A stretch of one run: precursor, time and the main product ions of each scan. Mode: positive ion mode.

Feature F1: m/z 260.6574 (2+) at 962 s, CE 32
M/Z | RelativeIntensity
:-: | :-:
57.0703 | 6.2
86.0965 | 3.7
104.1073 | 15.6
112.9908 | 7.1
120.5188 | 7.6
129.5244 | 17.8
135.1166 | 4.1
138.5299 | 4.1
148.5321 | 21.0
157.5374 | 11.9
184.0730 | 9.3
201.8635 | 3.9
210.9671 | 4.9
213.9625 | 3.6
219.8761 | 7.7
220.8793 | 5.3
232.6435 | 8.5
243.2103 | 11.5
246.0518 | 5.9
247.0476 | 4.7
260.6572 | 100.0
296.0571 | 4.2

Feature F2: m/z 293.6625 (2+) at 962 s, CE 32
M/Z | RelativeIntensity
:-: | :-:
81.0698 | 6.0
86.0963 | 10.3
95.0861 | 7.8
104.1071 | 25.8
112.9906 | 11.5
120.5194 | 6.9
129.5248 | 20.6
148.5323 | 65.7
157.5375 | 43.8
164.5460 | 9.2
184.0735 | 32.5
202.8755 | 8.0
218.8685 | 6.4
220.8845 | 11.4
240.0998 | 24.5
256.6443 | 12.7
261.1588 | 7.1
284.6582 | 19.6
285.1602 | 5.2
293.6627 | 100.0
347.2254 | 33.6
348.2305 | 6.6

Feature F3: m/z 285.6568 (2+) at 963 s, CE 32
M/Z | RelativeIntensity
:-: | :-:
57.0702 | 64.2
71.0856 | 41.3
85.1011 | 25.9
86.0961 | 20.3
104.1070 | 54.4
149.5486 | 18.8
156.5192 | 16.0
157.5189 | 58.8
158.0179 | 28.5
166.5235 | 32.4
173.5303 | 10.9
184.0733 | 48.6
252.9547 | 13.8
254.9563 | 23.8
256.0201 | 15.0
269.1442 | 14.4
269.6442 | 44.9
270.1438 | 31.8
312.0293 | 19.6
313.0315 | 13.8
314.0299 | 100.0
315.0287 | 40.9

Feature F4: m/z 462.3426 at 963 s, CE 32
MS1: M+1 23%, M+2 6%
M/Z | RelativeIntensity
:-: | :-:
95.0856 | 2.3
97.0289 | 2.3
104.1077 | 4.7
120.9664 | 3.8
127.0388 | 7.7
145.9982 | 3.8
167.9836 | 3.5
239.1629 | 3.8
240.1666 | 4.3
245.1512 | 7.0
246.1543 | 7.6
266.1845 | 2.7
302.8043 | 2.1
339.2895 | 9.5
401.2417 | 22.0
406.2212 | 4.1
409.2992 | 2.1
419.1193 | 2.7
419.2527 | 100.0
419.3833 | 2.9
424.7290 | 2.7
425.7269 | 2.7

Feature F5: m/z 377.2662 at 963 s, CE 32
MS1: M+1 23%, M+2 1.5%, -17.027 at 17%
M/Z | RelativeIntensity
:-: | :-:
62.0385 | 0.9
377.2632 | 100.0

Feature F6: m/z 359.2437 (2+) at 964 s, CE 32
M/Z | RelativeIntensity
:-: | :-:
57.0702 | 53.7
71.0857 | 47.7
81.0699 | 20.0
83.0855 | 19.4
85.1013 | 31.4
95.0857 | 40.5
109.1012 | 25.6
123.1165 | 12.5
166.9853 | 12.2
208.9951 | 36.3
239.2373 | 24.1
240.1295 | 85.8
240.6302 | 19.5
241.0216 | 100.0
242.0208 | 17.4
359.2466 | 16.8
387.2028 | 15.3
404.2180 | 13.2
405.2145 | 53.1
406.2150 | 23.5
461.2388 | 20.6
479.2538 | 14.2

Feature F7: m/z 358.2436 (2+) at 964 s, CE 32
M/Z | RelativeIntensity
:-: | :-:
57.0702 | 44.3
71.0856 | 38.8
81.0700 | 19.1
83.0854 | 15.9
85.1012 | 26.0
95.0856 | 37.8
109.1013 | 21.0
146.9735 | 14.9
164.9844 | 45.6
221.0106 | 13.4
238.0249 | 24.0
238.6316 | 13.5
239.0214 | 55.6
239.1293 | 17.3
239.2362 | 17.1
311.1668 | 31.1
329.1771 | 26.5
385.2038 | 12.7
402.2190 | 16.6
403.2144 | 100.0
404.2158 | 15.8
459.2409 | 23.1

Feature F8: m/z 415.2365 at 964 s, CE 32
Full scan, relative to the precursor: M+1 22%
M/Z | RelativeIntensity
:-: | :-:
57.0703 | 2.3
81.0702 | 2.1
95.0857 | 3.0
112.9912 | 4.0
127.0397 | 2.1
131.0014 | 3.8
149.0122 | 2.0
295.1942 | 49.2
313.2048 | 100.0
327.2237 | 7.6
331.2159 | 12.4
369.2320 | 16.6

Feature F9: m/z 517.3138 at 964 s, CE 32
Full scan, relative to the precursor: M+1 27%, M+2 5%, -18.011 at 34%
M/Z | RelativeIntensity
:-: | :-:
57.0700 | 0.7
104.1069 | 0.5
112.0280 | 1.6
231.1424 | 0.9
350.7541 | 0.8
351.2620 | 1.7
499.3807 | 1.6
517.3106 | 100.0

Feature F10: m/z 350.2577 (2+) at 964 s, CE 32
M/Z | RelativeIntensity
:-: | :-:
57.0702 | 7.1
71.0857 | 6.2
81.0698 | 2.3
85.1015 | 4.1
95.0860 | 4.3
103.0228 | 2.4
112.0282 | 100.0
112.5300 | 3.8
131.0021 | 12.8
149.0131 | 5.2
202.8733 | 5.6
218.8678 | 4.3
220.8844 | 2.3
223.0492 | 20.0
231.1430 | 74.6
231.6446 | 12.7
295.1947 | 8.5
304.9409 | 7.2
313.2041 | 10.7
322.9553 | 7.0
350.2606 | 59.0
387.2410 | 9.7

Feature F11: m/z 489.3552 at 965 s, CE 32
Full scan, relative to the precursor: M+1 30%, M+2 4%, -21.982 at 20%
M/Z | RelativeIntensity
:-: | :-:
104.9925 | 0.7
457.2304 | 0.8
489.3559 | 100.0

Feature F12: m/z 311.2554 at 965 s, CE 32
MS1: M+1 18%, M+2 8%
M/Z | RelativeIntensity
:-: | :-:
57.0700 | 68.0
61.0399 | 57.1
69.0704 | 46.8
72.9370 | 49.9
73.0469 | 40.6
81.0700 | 62.1
83.0856 | 49.6
95.0853 | 91.6
107.0519 | 61.2
109.1019 | 59.5
149.1343 | 42.4
169.8312 | 36.2
208.8804 | 44.2
225.0429 | 100.0
283.9172 | 43.3
309.1447 | 69.3

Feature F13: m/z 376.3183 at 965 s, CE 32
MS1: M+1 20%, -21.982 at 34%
M/Z | RelativeIntensity
:-: | :-:
80.9483 | 80.3
198.1136 | 64.5
198.9586 | 65.3
266.9856 | 78.4
278.9444 | 70.6
330.1827 | 95.3
358.2838 | 100.0

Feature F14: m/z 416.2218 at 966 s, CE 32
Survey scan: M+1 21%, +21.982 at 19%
M/Z | RelativeIntensity
:-: | :-:
55.9344 | 55.3
57.0701 | 58.6
71.0854 | 74.2
81.0700 | 64.8
91.0536 | 51.3
95.0850 | 54.6
97.0282 | 45.4
109.1008 | 50.6
110.1049 | 42.5
145.9660 | 72.2
281.9923 | 44.4
296.1993 | 37.7
314.2090 | 100.0
384.1970 | 60.9

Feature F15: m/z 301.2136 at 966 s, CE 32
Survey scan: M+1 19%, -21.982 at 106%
M/Z | RelativeIntensity
:-: | :-:
57.0701 | 5.0
67.0538 | 5.7
81.0699 | 9.6
86.0968 | 11.9
95.0854 | 7.5
104.1070 | 8.1
109.1022 | 5.5
131.0873 | 4.5
141.0894 | 6.8
184.0730 | 11.5
200.8897 | 4.3
212.1382 | 5.3
218.8683 | 6.0
240.1003 | 15.1
240.2303 | 7.4
245.0780 | 4.3
250.7233 | 4.5
256.0060 | 10.2
273.2940 | 4.1
301.2093 | 100.0

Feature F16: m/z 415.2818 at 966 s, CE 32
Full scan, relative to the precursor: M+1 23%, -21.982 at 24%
M/Z | RelativeIntensity
:-: | :-:
57.0700 | 0.9
71.0854 | 1.0
81.0690 | 1.0
85.0280 | 0.5
85.1010 | 0.7
91.0542 | 0.6
95.0855 | 1.4
97.0284 | 0.9
97.1009 | 0.7
104.1069 | 0.9
109.1013 | 1.0
121.1016 | 0.7
123.0238 | 0.7
127.0373 | 0.7
184.0714 | 0.6
192.1124 | 0.6
246.1582 | 1.2
247.1686 | 0.6
313.2031 | 1.1
330.9971 | 0.6
397.3064 | 0.9
415.2807 | 100.0

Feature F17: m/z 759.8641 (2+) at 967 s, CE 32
M/Z | RelativeIntensity
:-: | :-:
291.8044 | 6.8
307.8014 | 4.7
397.9033 | 6.2
405.8746 | 11.7
423.8891 | 5.3
435.9191 | 11.1
437.9188 | 6.1
439.9157 | 28.4
440.9177 | 5.9
453.9299 | 11.7
538.8710 | 5.1
584.9000 | 8.0
596.8991 | 17.8
597.9026 | 8.5
598.8910 | 100.0
599.8917 | 31.3
600.8941 | 8.9
612.8928 | 6.5
757.8645 | 19.6
918.8522 | 4.6
920.8319 | 10.7
921.8243 | 4.0

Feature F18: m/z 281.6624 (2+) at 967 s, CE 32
M/Z | RelativeIntensity
:-: | :-:
86.0964 | 24.8
95.0853 | 13.0
104.1067 | 18.9
109.1017 | 8.9
112.9912 | 10.8
120.5194 | 19.0
125.0005 | 18.9
129.5245 | 47.1
138.5294 | 11.5
148.5323 | 48.9
157.5377 | 41.7
164.5456 | 9.7
181.0271 | 10.5
184.0735 | 77.9
240.0993 | 100.0
250.1785 | 28.3
272.6577 | 17.1
281.6627 | 50.2
323.2260 | 52.2
341.2361 | 79.8
342.2422 | 12.9
355.2517 | 9.3

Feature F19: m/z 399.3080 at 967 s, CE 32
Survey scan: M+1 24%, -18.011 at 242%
M/Z | RelativeIntensity
:-: | :-:
71.0859 | 1.0
399.3110 | 100.0

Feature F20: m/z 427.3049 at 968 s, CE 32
M/Z | RelativeIntensity
:-: | :-:
324.3273 | 100.0

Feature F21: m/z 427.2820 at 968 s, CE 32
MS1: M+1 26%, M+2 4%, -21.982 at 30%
M/Z | RelativeIntensity
:-: | :-:
324.3274 | 1.3
427.2820 | 100.0

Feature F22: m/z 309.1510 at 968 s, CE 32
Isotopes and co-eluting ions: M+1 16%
M/Z | RelativeIntensity
:-: | :-:
70.9579 | 6.8
72.9371 | 15.9
90.9479 | 5.4
128.9645 | 5.6
165.0350 | 4.8
170.9970 | 10.5
174.9891 | 7.5
185.0124 | 13.7
189.0051 | 19.2
199.0239 | 4.7
203.0203 | 7.5
225.0413 | 5.1
237.0602 | 6.9
239.0617 | 4.8
253.0732 | 5.2
255.0777 | 6.8
257.0894 | 6.1
277.2017 | 20.2
295.2118 | 76.7
303.1041 | 5.8
305.1189 | 20.3
307.1347 | 100.0

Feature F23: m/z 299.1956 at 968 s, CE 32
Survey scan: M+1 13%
M/Z | RelativeIntensity
:-: | :-:
83.0858 | 0.7
109.1019 | 0.6
200.8952 | 0.5
213.9064 | 0.8
214.9140 | 0.5
216.8909 | 0.7
285.1728 | 0.7
299.1962 | 100.0

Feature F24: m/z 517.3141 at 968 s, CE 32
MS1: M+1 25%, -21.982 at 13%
M/Z | RelativeIntensity
:-: | :-:
80.9475 | 0.8
86.0953 | 1.5
104.1070 | 8.4
105.1092 | 1.9
146.9802 | 0.7
184.0709 | 1.8
457.2602 | 2.0
458.2731 | 7.8
499.3802 | 4.3
517.3097 | 100.0

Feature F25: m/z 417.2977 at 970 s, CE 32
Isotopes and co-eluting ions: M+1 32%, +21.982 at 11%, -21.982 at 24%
M/Z | RelativeIntensity
:-: | :-:
55.9348 | 5.8
72.9373 | 6.9
95.0857 | 5.1
128.9644 | 5.0
146.9740 | 62.1
160.9944 | 9.4
164.9848 | 5.8
184.9898 | 5.1
297.2014 | 6.3
307.1372 | 12.6
309.1506 | 22.2
311.1673 | 41.5
315.2058 | 12.7
327.1627 | 4.8
329.1772 | 100.0
337.1852 | 5.7
343.1972 | 10.8
347.1875 | 15.9
359.2140 | 4.6
367.1888 | 9.0
385.2032 | 46.6
417.3004 | 74.9

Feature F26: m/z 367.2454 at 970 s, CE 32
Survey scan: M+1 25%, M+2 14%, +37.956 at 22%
M/Z | RelativeIntensity
:-: | :-:
67.0546 | 5.9
72.9372 | 4.4
81.0701 | 4.3
83.0849 | 4.6
90.0485 | 3.9
95.0856 | 8.0
109.1025 | 4.3
114.9438 | 3.9
140.9573 | 4.0
146.9744 | 12.2
308.2683 | 8.7
335.1730 | 5.7
338.9345 | 6.9
350.7637 | 14.2
351.2596 | 7.2
367.2468 | 100.0

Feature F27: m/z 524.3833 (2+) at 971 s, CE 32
M/Z | RelativeIntensity
:-: | :-:
81.0700 | 12.1
83.0858 | 9.4
85.1012 | 12.5
95.0856 | 21.4
104.1070 | 24.2
109.1014 | 12.5
184.0735 | 100.0
239.2374 | 22.3
240.1296 | 12.7
241.0211 | 11.8
311.1660 | 11.0
313.2733 | 52.0
314.1678 | 8.1
314.2769 | 9.9
359.2445 | 23.5
359.7458 | 8.6
387.2036 | 16.7
403.2169 | 9.6
405.2150 | 30.7
406.2149 | 9.9
461.2417 | 13.7
479.2505 | 21.0

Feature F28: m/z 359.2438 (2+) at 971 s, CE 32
M/Z | RelativeIntensity
:-: | :-:
57.0702 | 82.5
67.0542 | 16.8
69.0702 | 17.0
71.0856 | 61.0
81.0698 | 29.6
83.0855 | 26.3
85.1012 | 45.0
95.0856 | 60.8
97.1011 | 15.5
109.1011 | 33.5
123.1168 | 16.9
166.9855 | 23.4
208.9962 | 24.7
239.2380 | 22.8
240.1287 | 16.2
241.0220 | 44.1
313.2736 | 49.9
387.2054 | 33.5
405.2144 | 100.0
406.2152 | 26.0
461.2419 | 39.5
479.2517 | 22.9

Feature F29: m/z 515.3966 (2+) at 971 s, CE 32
M/Z | RelativeIntensity
:-: | :-:
85.1011 | 2.1
95.0856 | 2.3
112.0282 | 10.6
131.0018 | 8.6
223.0492 | 6.6
231.1431 | 19.0
231.6443 | 3.1
295.1945 | 11.2
313.2046 | 6.4
350.2577 | 100.0
350.7594 | 28.3
387.2417 | 7.5

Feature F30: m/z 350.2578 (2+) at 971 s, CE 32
M/Z | RelativeIntensity
:-: | :-:
57.0701 | 12.1
71.0855 | 10.4
81.0700 | 3.6
83.0856 | 2.6
85.1011 | 8.0
95.0857 | 7.2
109.1011 | 3.6
112.0281 | 29.6
131.0017 | 26.2
149.0122 | 4.5
194.1252 | 2.2
223.0490 | 16.4
231.1430 | 45.9
231.6447 | 7.4
295.1940 | 25.0
296.1964 | 3.9
313.2029 | 18.6
313.2746 | 3.6
350.2577 | 100.0
369.2341 | 2.7
387.2421 | 17.0
388.2429 | 2.4

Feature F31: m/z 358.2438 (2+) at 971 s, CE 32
M/Z | RelativeIntensity
:-: | :-:
57.0702 | 45.8
71.0857 | 41.6
81.0699 | 22.0
83.0856 | 18.5
85.1013 | 26.2
95.0857 | 39.7
109.1015 | 20.3
146.9738 | 15.4
163.9871 | 14.8
164.9847 | 36.9
238.0252 | 14.6
239.0219 | 17.8
310.1700 | 25.2
311.1669 | 32.4
313.2732 | 28.8
328.1802 | 14.7
329.1781 | 35.5
385.2041 | 15.6
402.2179 | 40.4
403.2145 | 100.0
404.2168 | 13.7
459.2397 | 22.0

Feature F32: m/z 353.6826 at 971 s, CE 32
M/Z | RelativeIntensity
:-: | :-:
218.1310 | 100.0

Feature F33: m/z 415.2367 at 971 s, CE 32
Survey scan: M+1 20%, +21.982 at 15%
M/Z | RelativeIntensity
:-: | :-:
112.9909 | 3.2
131.0013 | 3.2
176.9703 | 2.1
295.1944 | 49.8
313.2049 | 100.0
327.2245 | 6.9
331.2152 | 12.6
369.2313 | 16.9

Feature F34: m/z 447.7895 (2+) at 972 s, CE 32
M/Z | RelativeIntensity
:-: | :-:
69.0701 | 15.4
83.0853 | 14.3
86.0964 | 14.2
104.1071 | 63.6
156.5187 | 14.5
176.9702 | 13.8
184.0736 | 97.4
252.9569 | 11.2
281.6477 | 48.3
282.1533 | 48.3
282.6522 | 100.0
283.1515 | 49.4
295.1937 | 47.7
312.0293 | 14.4
313.2050 | 83.3
313.2764 | 54.5
314.0291 | 14.4
315.0270 | 12.1
369.2300 | 23.0
411.3251 | 11.4
415.2364 | 54.1
429.3382 | 18.3

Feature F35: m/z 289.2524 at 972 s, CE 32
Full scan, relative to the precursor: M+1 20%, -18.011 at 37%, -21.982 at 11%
M/Z | RelativeIntensity
:-: | :-:
57.0701 | 23.6
67.0544 | 37.1
79.0543 | 41.3
81.0700 | 54.7
93.0700 | 76.4
95.0856 | 62.0
107.0857 | 67.0
109.1013 | 35.7
121.1013 | 90.5
131.0859 | 28.6
133.1013 | 26.0
135.1169 | 63.4
145.1011 | 36.1
149.1328 | 41.0
159.1167 | 22.7
163.1479 | 33.1
173.1324 | 27.2
177.1635 | 41.1
187.1480 | 24.8
191.1795 | 43.6
257.2478 | 27.1
271.2415 | 100.0

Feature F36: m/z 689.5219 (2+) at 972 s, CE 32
M/Z | RelativeIntensity
:-: | :-:
95.0856 | 18.3
109.1015 | 13.6
239.2370 | 31.0
240.1279 | 12.0
241.0208 | 13.9
311.1653 | 10.6
313.2735 | 80.7
314.2766 | 16.6
329.1756 | 8.6
358.2462 | 6.4
358.7434 | 7.6
359.2441 | 100.0
359.7459 | 24.5
385.2027 | 8.4
387.2044 | 21.4
388.2055 | 6.6
403.2151 | 10.5
405.2147 | 39.8
406.2144 | 8.3
461.2370 | 16.1
479.2514 | 28.9
717.4883 | 9.5

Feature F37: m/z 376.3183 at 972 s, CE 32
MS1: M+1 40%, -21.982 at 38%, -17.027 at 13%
M/Z | RelativeIntensity
:-: | :-:
94.0719 | 1.0
94.0870 | 0.6
114.0661 | 1.2
131.0025 | 0.7
149.0117 | 0.7
210.1269 | 0.6
330.1796 | 0.7
376.3190 | 100.0

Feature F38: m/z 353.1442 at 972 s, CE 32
M/Z | RelativeIntensity
:-: | :-:
57.5404 | 85.9
161.1310 | 88.1
286.6223 | 100.0

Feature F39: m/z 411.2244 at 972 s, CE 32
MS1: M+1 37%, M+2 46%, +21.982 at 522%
M/Z | RelativeIntensity
:-: | :-:
80.9479 | 100.0
335.1669 | 7.5
337.1817 | 21.2
353.2652 | 2.8
355.1944 | 8.8
369.2104 | 2.3

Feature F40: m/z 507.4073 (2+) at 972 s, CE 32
M/Z | RelativeIntensity
:-: | :-:
71.0856 | 3.0
80.9480 | 4.4
82.9449 | 5.9
85.1010 | 2.7
86.0964 | 11.8
95.0853 | 3.8
104.1070 | 100.0
124.9999 | 9.5
178.9021 | 3.3
184.0734 | 20.3
207.0706 | 5.1
223.1590 | 6.5
227.1272 | 5.1
239.2384 | 2.8
313.2744 | 6.2
339.2516 | 7.3
342.2690 | 30.3
342.7703 | 12.1
353.2664 | 4.6
371.2651 | 17.5
372.2677 | 4.1
402.2294 | 4.3

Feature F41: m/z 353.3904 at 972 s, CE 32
M/Z | RelativeIntensity
:-: | :-:
84.6104 | 100.0
96.2601 | 99.6
284.0411 | 99.2

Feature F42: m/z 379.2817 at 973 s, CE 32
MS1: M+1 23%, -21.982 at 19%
M/Z | RelativeIntensity
:-: | :-:
379.2818 | 100.0

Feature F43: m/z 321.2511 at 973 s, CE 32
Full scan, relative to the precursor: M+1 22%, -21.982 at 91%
M/Z | RelativeIntensity
:-: | :-:
321.2516 | 100.0

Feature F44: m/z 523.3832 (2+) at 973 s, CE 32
M/Z | RelativeIntensity
:-: | :-:
86.0963 | 9.6
104.1071 | 43.1
105.1097 | 4.8
124.9993 | 5.0
184.0736 | 100.0
185.0773 | 7.5
505.3484 | 4.5
506.3606 | 3.9

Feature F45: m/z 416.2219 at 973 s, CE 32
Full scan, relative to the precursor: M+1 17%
M/Z | RelativeIntensity
:-: | :-:
55.9345 | 30.5
71.9289 | 12.1
72.9372 | 32.5
89.9398 | 18.0
90.9481 | 26.4
91.0540 | 10.9
128.9635 | 15.7
142.9800 | 11.0
144.9593 | 12.6
146.9750 | 10.9
147.9561 | 11.6
233.0163 | 12.4
247.0298 | 14.4
248.0329 | 13.0
295.1119 | 12.0
296.1997 | 42.8
302.7979 | 14.6
310.1729 | 10.2
313.2032 | 28.8
314.2104 | 100.0
370.2332 | 25.7
384.1986 | 24.6

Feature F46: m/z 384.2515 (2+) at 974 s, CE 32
M/Z | RelativeIntensity
:-: | :-:
57.0699 | 27.2
59.0786 | 23.0
80.9475 | 56.6
86.4339 | 27.3
100.1117 | 83.9
109.1005 | 27.9
111.7449 | 25.2
181.0723 | 24.9
213.9678 | 100.0
227.9829 | 59.6
231.9771 | 53.2
241.0173 | 23.8
245.9928 | 39.8
266.9863 | 26.4
311.2933 | 31.7
313.2198 | 29.7
320.0814 | 25.6
338.2191 | 39.7
370.1225 | 28.2

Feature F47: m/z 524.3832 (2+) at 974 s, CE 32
M/Z | RelativeIntensity
:-: | :-:
86.0964 | 11.7
104.1070 | 66.8
125.0000 | 5.8
184.0734 | 100.0
341.3046 | 2.1
506.3606 | 8.4

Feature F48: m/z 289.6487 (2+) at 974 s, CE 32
M/Z | RelativeIntensity
:-: | :-:
57.0702 | 39.3
71.0857 | 33.2
81.0698 | 20.1
85.1013 | 21.1
86.0962 | 14.7
88.0757 | 14.6
95.0857 | 25.3
104.1069 | 29.5
106.0864 | 29.9
109.1016 | 16.6
149.5489 | 22.4
156.0192 | 14.3
156.5188 | 25.4
184.0736 | 16.0
196.9301 | 14.8
240.0994 | 24.8
252.9556 | 19.6
256.0033 | 100.0
271.2350 | 19.0
289.6489 | 31.7
312.0291 | 49.9
330.0405 | 36.3

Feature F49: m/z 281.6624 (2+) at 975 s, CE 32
M/Z | RelativeIntensity
:-: | :-:
56.9652 | 5.6
57.0700 | 7.5
71.0855 | 5.3
86.0967 | 8.9
104.1071 | 25.5
112.9910 | 15.5
120.5194 | 11.2
129.5246 | 28.7
131.0015 | 5.0
148.5323 | 100.0
149.0347 | 4.9
157.5376 | 73.3
164.5453 | 14.3
184.0735 | 31.7
210.9675 | 5.7
240.0994 | 10.3
272.6573 | 23.7
273.1608 | 5.6
281.6626 | 72.7
296.0555 | 5.7
323.2242 | 7.1
341.2372 | 10.2

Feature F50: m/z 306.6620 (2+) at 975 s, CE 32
M/Z | RelativeIntensity
:-: | :-:
57.0702 | 63.8
71.0856 | 61.9
81.0700 | 33.6
85.1012 | 39.6
86.0961 | 22.4
95.0856 | 54.3
97.1014 | 22.3
104.1071 | 41.7
109.1013 | 31.3
184.0733 | 22.7
186.0311 | 36.7
240.0996 | 100.0
256.0173 | 66.6
258.0031 | 21.9
259.0017 | 49.0
290.1481 | 36.2
312.0254 | 30.2
314.0297 | 99.0
315.0284 | 55.8
330.0342 | 21.8
332.0398 | 21.4
333.0390 | 33.8

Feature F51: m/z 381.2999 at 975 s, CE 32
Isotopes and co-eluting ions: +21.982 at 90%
M/Z | RelativeIntensity
:-: | :-:
59.0728 | 49.2
81.0697 | 84.6
86.0967 | 98.2
95.0862 | 94.2
97.1009 | 42.5
100.1118 | 44.9
104.1070 | 100.0
184.0743 | 81.2
211.0343 | 88.5
216.2325 | 47.5
240.1048 | 51.3
289.2508 | 91.7

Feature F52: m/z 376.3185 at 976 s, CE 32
M/Z | RelativeIntensity
:-: | :-:
104.1074 | 17.3
114.0665 | 100.0
172.6235 | 15.4
376.3234 | 70.4

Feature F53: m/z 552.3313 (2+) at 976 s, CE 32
M/Z | RelativeIntensity
:-: | :-:
86.0965 | 27.2
104.1071 | 100.0
105.1110 | 6.0
124.9999 | 9.1
184.0736 | 86.4
240.0997 | 5.8
254.9557 | 5.1
282.0045 | 23.9
314.0296 | 6.5
341.3025 | 5.5
506.3605 | 46.6
507.3647 | 15.9
522.2573 | 6.4
524.2341 | 7.0
524.3971 | 34.4
525.2610 | 7.0
525.3883 | 5.7
552.3322 | 14.8
578.2800 | 5.0
579.2927 | 7.3
580.2913 | 38.4
581.2923 | 14.0

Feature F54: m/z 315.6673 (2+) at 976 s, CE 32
M/Z | RelativeIntensity
:-: | :-:
57.0705 | 13.0
86.0966 | 31.2
88.0758 | 31.1
102.0923 | 13.0
104.1072 | 88.9
106.0866 | 50.6
197.9528 | 12.1
199.9275 | 15.4
200.9275 | 11.9
255.9565 | 63.5
256.0198 | 14.3
256.9539 | 42.1
257.0164 | 13.4
258.0215 | 100.0
259.0042 | 44.7
260.0011 | 28.3
274.9899 | 35.2
298.3158 | 11.3
314.0160 | 23.1
332.0244 | 18.2
333.0433 | 12.8
334.0422 | 16.5

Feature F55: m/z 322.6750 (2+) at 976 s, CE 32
M/Z | RelativeIntensity
:-: | :-:
57.0702 | 26.0
71.0856 | 23.4
81.0700 | 14.1
85.1013 | 17.1
95.0857 | 22.6
97.1011 | 10.6
104.1072 | 13.4
109.1013 | 13.4
184.0736 | 9.2
185.5317 | 12.0
240.0995 | 52.5
256.0250 | 47.5
258.0043 | 14.5
267.2685 | 8.9
290.6487 | 19.6
291.1483 | 15.2
299.6539 | 11.9
312.0172 | 14.1
314.0297 | 100.0
315.0294 | 19.4
332.0399 | 19.3
341.2006 | 10.4

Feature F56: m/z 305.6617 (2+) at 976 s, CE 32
M/Z | RelativeIntensity
:-: | :-:
57.0701 | 41.1
71.0857 | 33.3
81.0700 | 17.7
85.1012 | 24.7
95.0857 | 31.8
104.1072 | 27.1
109.1013 | 17.9
140.5440 | 18.9
149.5489 | 36.5
156.0198 | 20.3
156.5188 | 30.4
184.0733 | 18.1
237.9926 | 41.7
240.0995 | 36.6
252.9560 | 23.9
256.0031 | 100.0
280.6436 | 42.8
282.6803 | 18.7
289.1500 | 17.6
289.6479 | 61.5
312.0291 | 79.6
330.0401 | 40.5

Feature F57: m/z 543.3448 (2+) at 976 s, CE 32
M/Z | RelativeIntensity
:-: | :-:
86.0965 | 10.4
104.1071 | 100.0
105.1110 | 3.0
162.9468 | 4.1
180.9578 | 3.3
184.0731 | 3.8
240.0996 | 3.5
341.3076 | 3.9
477.2285 | 2.8
506.3668 | 11.5
507.3759 | 2.2
513.8083 | 7.8
514.3090 | 3.9
543.3450 | 45.3
562.3123 | 2.8
982.5928 | 3.6

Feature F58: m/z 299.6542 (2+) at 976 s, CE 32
M/Z | RelativeIntensity
:-: | :-:
57.0702 | 89.9
61.0396 | 49.5
71.0855 | 67.0
81.0697 | 30.2
83.0854 | 33.7
85.1008 | 50.5
95.0856 | 45.7
97.1014 | 30.4
103.0749 | 63.1
117.0902 | 39.1
125.0969 | 28.9
141.0897 | 91.2
150.5293 | 60.3
159.5344 | 41.1
198.8807 | 34.6
200.8958 | 56.9
211.1322 | 92.5
213.9036 | 55.2
216.8907 | 62.4
256.2603 | 31.5
283.1608 | 37.7
283.6590 | 100.0

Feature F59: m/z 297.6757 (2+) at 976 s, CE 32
M/Z | RelativeIntensity
:-: | :-:
86.0966 | 4.8
104.1069 | 12.7
112.9910 | 9.5
120.5191 | 7.5
129.5246 | 16.6
131.0016 | 3.6
148.5322 | 64.7
149.0339 | 4.6
157.5375 | 44.0
164.5460 | 8.2
184.0735 | 21.2
186.0311 | 10.8
240.0993 | 7.9
272.6577 | 16.8
273.1599 | 5.0
281.6626 | 100.0
282.1643 | 25.4
290.6683 | 5.9
296.0591 | 4.0
297.6770 | 3.9
323.2251 | 4.8
341.2368 | 7.1

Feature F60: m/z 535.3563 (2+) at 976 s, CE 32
M/Z | RelativeIntensity
:-: | :-:
86.0964 | 17.4
104.1071 | 100.0
105.1112 | 3.2
125.0006 | 3.2
184.0737 | 5.5
195.0583 | 5.1
204.0636 | 5.8
213.9579 | 3.8
223.0721 | 3.3
240.0985 | 6.4
339.2500 | 8.3
341.3017 | 6.1
356.2017 | 5.8
365.2094 | 4.1
490.3195 | 4.3
505.8222 | 3.5
506.3599 | 23.0
507.3657 | 3.9
508.3286 | 7.4
526.3556 | 9.2
526.8563 | 4.3
546.3464 | 3.4

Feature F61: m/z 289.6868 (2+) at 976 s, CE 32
M/Z | RelativeIntensity
:-: | :-:
57.0701 | 40.1
71.0855 | 28.1
81.0697 | 18.6
85.1020 | 17.5
86.0957 | 16.3
95.0853 | 22.5
104.1064 | 22.5
106.0864 | 29.6
140.5426 | 16.1
149.5491 | 24.2
156.0198 | 18.7
156.5168 | 16.7
157.0213 | 15.2
184.0730 | 24.5
196.9303 | 16.0
237.9926 | 38.9
240.1004 | 26.4
252.9562 | 24.1
256.0035 | 100.0
280.6434 | 29.0
312.0278 | 61.5
330.0398 | 35.0

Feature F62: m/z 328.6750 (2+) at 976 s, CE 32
M/Z | RelativeIntensity
:-: | :-:
81.0702 | 22.2
86.0966 | 36.4
95.0858 | 30.3
98.9846 | 100.0
104.1072 | 27.8
109.1015 | 24.1
121.1018 | 20.0
150.9904 | 23.9
158.5277 | 25.0
174.9915 | 29.0
184.0734 | 48.1
185.5325 | 40.7
186.5397 | 25.9
195.5456 | 19.8
240.1001 | 75.9
256.0223 | 23.3
289.6508 | 23.0
314.0298 | 51.7
315.1637 | 46.4
319.6718 | 22.7
320.1718 | 21.5
506.3634 | 45.2

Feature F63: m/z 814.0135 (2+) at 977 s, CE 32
M/Z | RelativeIntensity
:-: | :-:
124.9998 | 7.3
184.0735 | 100.0
185.0771 | 5.3
282.0057 | 5.8
284.0165 | 2.4
314.0301 | 2.6
370.3663 | 2.6
506.3625 | 18.2
507.3635 | 3.7
524.3749 | 69.9
525.3842 | 17.4
578.2866 | 3.5
579.2906 | 2.5
580.2916 | 14.0
581.2899 | 6.3
582.2852 | 2.0
682.3945 | 2.3
683.3916 | 8.2
684.3797 | 3.3
1103.6581 | 14.1
1104.6482 | 8.9
1105.6316 | 3.5

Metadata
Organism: Homo sapiens
MS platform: Thermo Q Exactive HF-X Orbitrap
Preparation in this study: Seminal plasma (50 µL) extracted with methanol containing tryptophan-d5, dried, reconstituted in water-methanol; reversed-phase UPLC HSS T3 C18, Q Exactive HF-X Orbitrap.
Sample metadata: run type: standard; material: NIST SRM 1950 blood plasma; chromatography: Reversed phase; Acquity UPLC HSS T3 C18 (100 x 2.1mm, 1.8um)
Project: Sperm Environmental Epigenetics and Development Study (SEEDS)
